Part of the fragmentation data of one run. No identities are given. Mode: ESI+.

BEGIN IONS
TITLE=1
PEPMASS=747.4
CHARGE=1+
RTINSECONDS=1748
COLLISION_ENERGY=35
229.2 21
303.2 21
390.4 70
397.0 28
427.3 59
445.2 24
519.4 26
526.3 67
632.4 100
702.6 27
711.4 27
728.6 37
729.5 86
730.5 62
END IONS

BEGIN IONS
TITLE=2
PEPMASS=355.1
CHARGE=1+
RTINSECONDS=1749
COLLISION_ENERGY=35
267.0 100
284.9 16
337.0 9
339.1 5
END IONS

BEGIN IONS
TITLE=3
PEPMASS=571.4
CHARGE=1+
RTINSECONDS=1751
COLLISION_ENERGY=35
175.1 8
212.2 10
255.2 69
272.0 21
354.3 10
368.3 16
385.3 8
511.5 6
535.4 10
541.3 20
552.6 12
553.4 100
554.4 32
561.6 35
END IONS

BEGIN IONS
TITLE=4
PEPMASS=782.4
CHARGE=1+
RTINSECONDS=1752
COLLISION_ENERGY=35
324.1 20
395.3 26
459.3 12
466.3 29
493.8 8
494.4 51
537.4 28
565.3 55
608.4 22
636.5 79
654.4 100
685.4 16
764.0 32
764.6 75
END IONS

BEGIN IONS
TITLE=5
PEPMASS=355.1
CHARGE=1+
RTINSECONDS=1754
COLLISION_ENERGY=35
267.0 100
285.0 13
337.1 7
339.2 4
END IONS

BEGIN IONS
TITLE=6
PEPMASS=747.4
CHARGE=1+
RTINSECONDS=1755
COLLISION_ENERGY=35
303.3 31
390.3 74
397.1 28
427.2 73
445.3 23
498.3 29
519.2 28
526.3 47
632.5 100
702.6 27
711.3 21
728.7 45
729.5 75
730.4 70
END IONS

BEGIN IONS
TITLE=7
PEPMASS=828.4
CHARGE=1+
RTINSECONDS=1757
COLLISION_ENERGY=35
414.3 17
525.4 15
584.5 25
600.3 24
640.4 21
658.4 24
711.3 19
713.3 25
765.5 17
782.5 21
792.5 35
800.5 13
809.8 29
810.6 100
END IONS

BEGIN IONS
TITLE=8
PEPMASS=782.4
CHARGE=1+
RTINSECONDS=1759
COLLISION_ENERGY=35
324.1 20
395.2 27
459.4 12
466.4 32
494.3 61
537.4 20
547.4 7
565.4 57
608.5 22
618.4 8
636.4 73
654.5 76
685.6 15
764.5 100
END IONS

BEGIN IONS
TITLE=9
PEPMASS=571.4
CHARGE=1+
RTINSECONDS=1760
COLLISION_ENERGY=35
175.0 5
212.2 18
255.1 69
272.2 20
354.3 6
368.3 15
385.3 6
439.5 8
535.1 8
541.5 13
553.3 100
554.4 28
561.4 17
562.0 16
END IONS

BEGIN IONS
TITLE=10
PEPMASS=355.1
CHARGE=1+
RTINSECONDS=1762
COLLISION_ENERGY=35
267.0 100
284.8 16
337.1 8
339.1 5
END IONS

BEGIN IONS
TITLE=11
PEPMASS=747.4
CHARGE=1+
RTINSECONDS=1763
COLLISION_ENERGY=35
390.3 62
397.0 18
412.3 18
427.3 38
498.2 16
519.4 21
526.3 38
583.4 18
632.4 100
702.5 19
711.5 20
728.5 32
729.4 77
730.5 41
END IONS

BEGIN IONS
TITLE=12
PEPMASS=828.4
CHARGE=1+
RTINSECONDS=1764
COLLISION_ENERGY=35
414.4 17
525.4 13
529.3 13
584.5 27
600.5 14
622.3 11
640.4 32
658.4 22
713.5 33
721.2 14
782.5 26
792.4 49
809.7 20
810.5 100
END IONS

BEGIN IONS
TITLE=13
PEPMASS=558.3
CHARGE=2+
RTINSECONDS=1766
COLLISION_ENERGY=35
217.0 8
263.1 32
334.2 23
385.0 8
391.9 74
427.2 42
539.5 10
540.3 21
541.0 7
549.3 45
685.5 46
782.5 100
783.6 10
853.5 45
END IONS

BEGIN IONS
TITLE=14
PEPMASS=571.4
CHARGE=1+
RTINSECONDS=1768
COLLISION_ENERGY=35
212.1 15
254.3 7
255.1 71
272.3 22
354.3 11
368.3 16
385.4 10
454.3 8
535.3 10
541.5 14
552.7 19
553.5 100
554.5 28
561.9 33
END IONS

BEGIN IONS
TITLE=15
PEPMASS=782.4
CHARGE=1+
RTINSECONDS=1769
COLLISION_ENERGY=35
324.3 26
395.2 32
459.4 13
466.3 44
494.3 60
537.4 26
565.4 60
608.5 23
618.3 9
636.4 75
654.5 100
685.5 16
763.9 21
764.6 100
END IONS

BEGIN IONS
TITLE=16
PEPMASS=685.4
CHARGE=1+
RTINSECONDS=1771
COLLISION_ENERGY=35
289.2 30
298.2 53
369.3 39
397.2 42
440.2 69
459.3 91
468.4 47
511.4 38
521.5 22
539.3 100
557.2 29
649.3 35
666.7 25
667.6 87
END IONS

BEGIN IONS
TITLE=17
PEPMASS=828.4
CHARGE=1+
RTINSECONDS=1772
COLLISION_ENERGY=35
414.3 12
525.5 8
543.5 8
584.4 19
600.3 13
640.3 14
658.4 15
711.5 10
713.2 17
765.5 8
782.8 9
792.4 27
800.5 12
810.4 100
END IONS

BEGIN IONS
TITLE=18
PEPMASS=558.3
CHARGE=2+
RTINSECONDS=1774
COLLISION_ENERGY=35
217.1 10
263.1 40
289.2 8
334.1 23
385.2 10
391.9 93
427.2 44
539.3 10
540.5 29
549.4 69
685.5 52
782.5 100
783.5 14
853.6 65
END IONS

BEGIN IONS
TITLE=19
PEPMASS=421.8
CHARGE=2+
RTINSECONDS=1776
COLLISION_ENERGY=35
272.2 3
327.8 4
353.1 4
403.0 10
404.0 5
412.8 100
413.4 5
472.4 11
571.4 4
672.5 9
END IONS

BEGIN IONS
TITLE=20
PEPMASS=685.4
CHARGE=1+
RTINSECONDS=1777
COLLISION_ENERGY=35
289.2 32
298.1 50
369.1 36
397.1 42
440.2 54
459.3 73
468.2 57
511.3 34
521.5 24
539.3 100
557.1 27
649.4 25
667.2 75
668.2 23
END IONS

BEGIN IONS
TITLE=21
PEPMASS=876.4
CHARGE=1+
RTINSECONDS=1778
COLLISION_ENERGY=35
390.3 15
413.3 9
525.9 6
614.4 4
632.4 47
637.4 6
655.4 7
673.4 5
747.5 21
829.5 5
830.6 5
840.4 9
857.9 19
858.6 100
END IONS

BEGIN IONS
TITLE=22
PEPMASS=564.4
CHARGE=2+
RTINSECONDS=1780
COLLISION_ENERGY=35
246.3 11
385.3 12
458.3 24
546.2 13
555.8 30
670.5 65
671.5 15
769.5 67
770.6 20
882.6 100
883.6 38
953.6 11
981.7 79
982.8 34
END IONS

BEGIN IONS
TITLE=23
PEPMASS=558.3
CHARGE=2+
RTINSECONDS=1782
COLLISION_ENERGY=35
217.2 9
235.1 9
263.1 31
289.1 8
334.1 20
385.0 9
391.8 69
427.3 42
540.3 20
549.5 61
685.5 45
782.6 100
783.7 9
853.5 48
END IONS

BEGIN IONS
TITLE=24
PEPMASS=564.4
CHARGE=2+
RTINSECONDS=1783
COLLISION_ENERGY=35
246.2 12
458.4 22
546.2 18
555.5 32
670.5 64
671.5 18
769.5 80
770.6 22
854.8 9
882.7 100
883.7 32
953.7 10
981.7 66
982.7 30
END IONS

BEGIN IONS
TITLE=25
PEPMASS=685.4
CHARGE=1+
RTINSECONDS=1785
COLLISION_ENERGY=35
289.1 20
298.2 53
369.2 32
397.2 35
440.3 60
450.3 17
459.3 90
468.3 47
511.3 30
521.3 18
539.3 100
557.4 21
649.3 17
667.5 53
END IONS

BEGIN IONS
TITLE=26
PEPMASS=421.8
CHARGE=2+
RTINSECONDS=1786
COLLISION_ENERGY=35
272.3 3
327.7 8
403.0 11
403.9 6
412.8 100
472.3 11
672.6 10
END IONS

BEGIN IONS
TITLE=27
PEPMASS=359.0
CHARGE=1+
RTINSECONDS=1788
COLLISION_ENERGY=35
187.1 16
201.1 12
229.0 17
245.0 9
254.1 6
269.1 8
270.0 13
271.1 5
288.1 5
323.2 5
327.0 6
330.0 7
340.2 14
341.1 100
END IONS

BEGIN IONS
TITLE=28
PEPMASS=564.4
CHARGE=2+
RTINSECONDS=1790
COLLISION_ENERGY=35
246.2 12
458.4 27
546.0 19
547.0 13
555.3 19
556.0 29
670.5 59
671.5 17
769.6 71
770.6 23
882.6 100
883.6 30
981.7 67
982.7 33
END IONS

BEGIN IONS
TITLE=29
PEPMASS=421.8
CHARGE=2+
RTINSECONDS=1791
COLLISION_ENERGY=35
327.6 6
336.9 3
403.0 9
403.9 7
412.9 100
472.4 10
571.5 4
672.6 7
END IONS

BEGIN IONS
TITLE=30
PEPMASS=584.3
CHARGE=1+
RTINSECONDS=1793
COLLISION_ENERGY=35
286.1 16
299.2 10
396.3 24
398.2 8
414.3 44
469.3 21
471.2 10
495.4 12
548.0 9
556.6 17
566.2 100
567.5 11
574.6 8
575.6 9
END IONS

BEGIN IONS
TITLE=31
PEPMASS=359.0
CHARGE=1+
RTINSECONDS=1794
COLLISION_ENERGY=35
187.0 13
201.1 28
229.0 38
245.1 13
268.9 8
270.0 14
271.2 5
288.1 6
312.0 5
326.9 8
330.0 8
339.3 6
340.2 36
341.1 100
END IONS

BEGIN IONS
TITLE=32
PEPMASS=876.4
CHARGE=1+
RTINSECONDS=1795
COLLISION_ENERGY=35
303.2 4
390.2 13
413.3 7
469.0 4
526.2 6
538.3 3
556.3 4
632.5 39
637.3 5
655.3 8
673.4 3
747.4 4
840.5 6
858.4 100
END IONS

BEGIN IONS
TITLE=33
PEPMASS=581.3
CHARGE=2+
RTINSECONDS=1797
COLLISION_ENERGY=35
187.1 8
204.2 11
286.2 11
390.3 20
488.3 34
519.3 16
632.5 7
643.2 9
747.5 36
772.3 17
876.5 100
940.3 22
958.4 12
975.6 23
END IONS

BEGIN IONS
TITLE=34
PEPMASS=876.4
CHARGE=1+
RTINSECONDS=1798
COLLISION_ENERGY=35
390.3 13
412.7 3
413.3 5
519.3 3
526.1 6
538.2 4
556.3 4
632.4 41
637.2 5
655.2 8
673.3 3
747.4 5
840.4 6
858.5 100
END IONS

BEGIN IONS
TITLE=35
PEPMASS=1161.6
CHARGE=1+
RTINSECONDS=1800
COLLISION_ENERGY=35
390.3 25
454.1 33
583.1 22
632.4 55
698.3 53
747.6 27
772.5 22
811.3 28
841.5 41
859.5 25
940.4 37
1046.6 100
1143.7 87
1144.6 72
END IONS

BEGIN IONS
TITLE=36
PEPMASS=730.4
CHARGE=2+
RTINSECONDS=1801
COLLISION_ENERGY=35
390.3 25
414.3 26
584.4 48
632.5 47
645.6 81
674.1 40
713.3 27
828.5 30
876.5 100
975.6 58
1046.6 51
1070.6 24
1161.8 69
1256.7 31
END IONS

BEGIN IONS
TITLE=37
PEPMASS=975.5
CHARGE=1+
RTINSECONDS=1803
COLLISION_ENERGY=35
344.2 24
390.3 59
512.3 64
519.4 22
526.3 26
625.2 44
632.4 100
655.5 37
673.4 43
747.6 78
754.4 63
772.4 29
939.7 26
957.6 93
END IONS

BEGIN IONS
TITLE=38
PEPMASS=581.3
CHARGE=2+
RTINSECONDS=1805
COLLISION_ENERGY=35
204.2 11
286.1 12
390.4 20
415.1 8
488.4 33
519.3 18
632.6 8
643.4 11
747.5 37
772.3 17
876.6 100
940.4 26
958.3 13
975.6 23
END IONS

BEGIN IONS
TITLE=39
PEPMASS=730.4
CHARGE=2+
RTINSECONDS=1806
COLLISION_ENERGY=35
584.4 52
632.5 45
645.5 68
674.2 44
713.3 42
747.5 26
828.6 27
876.5 100
975.5 55
1046.6 64
1070.6 26
1161.7 77
1162.7 26
1256.7 28
END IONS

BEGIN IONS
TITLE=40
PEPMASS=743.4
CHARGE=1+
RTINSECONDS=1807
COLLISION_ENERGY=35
255.2 19
272.2 11
320.2 15
337.1 11
436.3 15
454.3 11
472.4 7
681.5 6
699.4 43
707.5 6
713.5 9
725.4 100
726.5 12
733.4 6
END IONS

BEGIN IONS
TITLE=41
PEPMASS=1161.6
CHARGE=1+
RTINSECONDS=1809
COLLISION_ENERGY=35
390.2 34
454.1 43
583.2 35
632.5 66
698.4 49
747.6 40
772.4 37
811.3 54
841.4 49
859.6 39
940.5 63
1046.6 100
1143.8 87
1144.7 84
END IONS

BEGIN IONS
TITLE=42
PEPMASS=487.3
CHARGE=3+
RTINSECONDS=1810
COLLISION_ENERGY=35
278.7 45
357.2 25
390.3 46
414.8 57
457.4 39
469.2 30
471.4 39
519.3 100
584.4 46
632.5 26
673.9 33
713.3 26
747.4 55
828.5 22
END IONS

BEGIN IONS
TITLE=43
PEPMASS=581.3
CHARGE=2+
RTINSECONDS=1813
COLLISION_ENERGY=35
204.2 11
286.0 11
390.3 21
415.3 8
488.3 36
519.4 18
632.5 9
643.3 9
747.5 40
772.4 19
876.5 100
940.4 24
958.5 14
975.7 26
END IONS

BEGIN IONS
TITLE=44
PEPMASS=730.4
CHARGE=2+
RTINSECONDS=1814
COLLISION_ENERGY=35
414.3 32
584.4 63
632.5 43
645.6 85
674.1 41
712.6 29
747.5 32
828.4 32
876.5 100
975.6 61
1046.6 62
1070.6 30
1161.6 75
1256.7 33
END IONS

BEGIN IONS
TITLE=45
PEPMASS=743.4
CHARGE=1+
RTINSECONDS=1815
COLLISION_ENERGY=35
255.2 27
272.2 20
320.1 21
337.1 17
436.2 19
454.3 16
472.3 11
699.7 48
707.3 10
713.6 11
724.9 26
725.5 100
726.5 22
733.6 14
END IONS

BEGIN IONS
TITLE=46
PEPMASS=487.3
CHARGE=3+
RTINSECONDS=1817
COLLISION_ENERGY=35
278.9 56
357.4 31
390.3 53
414.7 40
457.4 33
468.5 23
469.3 27
471.5 42
519.3 100
584.4 46
632.4 26
674.1 38
747.4 63
828.5 24
END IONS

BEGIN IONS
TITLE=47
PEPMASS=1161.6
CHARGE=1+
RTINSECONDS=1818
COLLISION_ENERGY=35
390.4 38
454.1 41
632.4 62
643.3 30
698.3 58
747.4 40
772.5 31
811.4 38
841.4 36
859.3 39
940.5 35
1046.5 100
1143.7 89
1144.6 85
END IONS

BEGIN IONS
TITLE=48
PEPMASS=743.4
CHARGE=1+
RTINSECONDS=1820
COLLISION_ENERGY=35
255.1 32
272.2 19
320.2 19
337.2 19
436.3 17
454.3 14
472.4 11
681.5 8
699.6 65
713.5 15
725.0 41
725.6 100
726.7 21
733.5 9
END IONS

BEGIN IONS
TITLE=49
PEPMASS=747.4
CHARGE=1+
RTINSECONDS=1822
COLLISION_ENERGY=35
303.3 19
390.3 60
397.2 14
427.1 48
445.2 18
498.3 17
519.4 24
526.3 41
583.2 17
632.4 100
711.4 15
728.9 19
729.6 53
730.5 43
END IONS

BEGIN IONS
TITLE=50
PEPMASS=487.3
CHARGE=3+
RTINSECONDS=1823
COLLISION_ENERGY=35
278.7 48
357.3 32
390.3 53
414.7 54
457.3 30
469.3 36
471.5 43
519.4 100
584.3 44
632.4 29
674.2 37
747.5 55
828.5 23
876.5 22
END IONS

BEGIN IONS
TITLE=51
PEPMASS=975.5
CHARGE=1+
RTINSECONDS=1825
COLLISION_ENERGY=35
390.4 46
397.2 18
511.6 18
512.3 60
526.2 27
625.3 58
632.5 100
655.0 20
673.4 30
747.5 59
754.5 59
772.4 29
939.7 26
957.6 82
END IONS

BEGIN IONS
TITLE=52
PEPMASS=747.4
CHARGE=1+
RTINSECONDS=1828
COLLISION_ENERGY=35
303.3 18
390.3 71
397.2 15
412.2 17
427.3 51
445.3 23
498.2 18
519.3 26
526.3 61
632.4 100
711.4 25
728.7 15
729.5 66
730.5 50
END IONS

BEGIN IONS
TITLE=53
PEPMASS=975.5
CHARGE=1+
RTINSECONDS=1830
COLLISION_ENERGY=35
390.3 54
512.1 73
519.3 15
526.1 30
625.3 55
632.4 100
655.3 27
673.2 23
747.5 67
754.2 52
772.4 36
939.5 20
957.1 33
957.8 59
END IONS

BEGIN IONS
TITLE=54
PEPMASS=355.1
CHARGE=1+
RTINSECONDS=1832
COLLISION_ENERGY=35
267.0 100
284.9 14
337.1 7
339.1 5
END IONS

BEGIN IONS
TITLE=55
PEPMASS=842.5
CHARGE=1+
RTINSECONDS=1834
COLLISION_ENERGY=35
255.3 12
272.3 12
385.2 11
436.1 53
454.2 31
472.3 14
535.3 36
553.6 14
571.6 19
798.6 79
812.7 22
823.8 19
824.6 100
825.5 58
END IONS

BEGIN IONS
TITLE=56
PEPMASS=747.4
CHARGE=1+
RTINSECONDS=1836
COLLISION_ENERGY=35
303.3 19
358.1 15
390.4 64
397.1 22
412.2 16
427.3 43
498.2 21
519.4 23
526.2 54
583.4 19
632.5 100
728.9 26
729.6 54
730.4 47
END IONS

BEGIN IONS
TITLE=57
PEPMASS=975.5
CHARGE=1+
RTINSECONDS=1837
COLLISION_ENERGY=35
390.4 73
511.7 38
512.4 58
519.5 20
526.2 22
625.4 36
632.4 92
655.4 42
673.4 21
747.4 94
754.5 68
772.5 34
939.6 27
957.7 100
END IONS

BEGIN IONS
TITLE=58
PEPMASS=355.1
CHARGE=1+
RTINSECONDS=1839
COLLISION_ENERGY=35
267.0 100
285.0 14
337.1 9
339.1 4
END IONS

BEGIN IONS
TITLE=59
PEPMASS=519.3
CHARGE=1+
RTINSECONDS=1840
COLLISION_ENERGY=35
186.2 4
204.2 6
303.3 7
390.2 8
483.3 12
501.3 100
END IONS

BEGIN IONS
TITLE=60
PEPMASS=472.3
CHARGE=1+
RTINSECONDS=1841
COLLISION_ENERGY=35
140.0 6
158.1 11
175.2 21
212.1 12
254.5 17
255.2 100
272.2 40
412.8 9
436.2 9
437.3 8
442.3 22
453.3 14
454.2 56
455.3 14
END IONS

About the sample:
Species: Homo sapiens
Mass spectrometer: Thermo LTQ XL
Preparation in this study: Sweat pooled, frozen, lyophilized; SDS-PAGE in 2 gels (175 ug peptides or 2 ug protein), slices excised, in-gel digested, reversed-phase nanoLC-MS/MS (Easy-Spray PepMap) on LTQ XL.
Material: sweat
Method: gel loaded with 2ug_Protein
Fraction: gel slice S
Treatment: exercise on treadmill
Run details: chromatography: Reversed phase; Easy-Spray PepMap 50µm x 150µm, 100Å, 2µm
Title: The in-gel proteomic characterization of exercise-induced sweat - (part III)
